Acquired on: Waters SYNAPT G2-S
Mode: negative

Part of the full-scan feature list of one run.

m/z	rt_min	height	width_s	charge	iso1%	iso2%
447.031	3.60	1.4e2	6	-	-	-
453.175	3.60	1.4e2	4	-	-	-
113.024	3.61	9.8e2	11	-	-	-
413.146	3.61	9.4e2	4	-	-	-
359.135	3.61	9.1e2	4	-	-	-
371.171	3.61	8.1e2	7	-	-	-
215.091	3.61	1.4e2	6	-	-	-
383.172	3.63	2.0e3	4	-	-	-
377.146	3.63	1.9e3	8	1	27	-
193.035	3.63	1.2e3	4	-	-	-
324.157	3.63	8.9e2	4	-	-	-
271.155	3.63	7.0e2	6	-	-	-
177.095	3.63	5.7e2	4	-	-	-
399.127	3.63	5.2e2	8	-	-	-
218.085	3.63	4.4e2	4	-	-	-
306.996	3.63	3.0e2	17	-	-	-
284.150	3.63	2.8e2	7	-	-	-
301.022	3.63	2.8e2	20	-	-	-
374.128	3.63	2.2e2	5	-	-	-
239.129	3.65	2.4e3	6	-	-	-
240.128	3.65	1.0e3	10	-	-	-
171.139	3.65	7.3e2	6	-	-	-
565.120	3.65	2.1e2	17	-	-	-
273.077	3.67	2.2e3	5	-	-	-
284.113	3.67	1.5e3	5	-	-	-
240.124	3.67	1.4e3	6	-	-	-
471.092	3.67	1.2e3	6	1	13	-
252.086	3.67	7.3e2	8	-	-	-
198.113	3.67	6.4e2	5	-	-	-
245.094	3.67	5.9e2	5	-	-	-
314.057	3.67	4.4e2	8	-	-	-
155.108	3.67	1.7e2	6	-	-	-
121.029	3.67	1.6e2	9	-	-	-
285.039	3.67	1.6e2	15	-	-	-
227.165	3.70	6.4e2	5	-	-	-
345.159	3.70	5.6e2	6	-	-	-
269.046	3.71	1.8e3	6	-	-	-
439.101	3.71	1.1e3	5	-	-	-
435.225	3.71	9.0e2	6	-	-	-
297.171	3.71	5.1e2	6	-	-	-
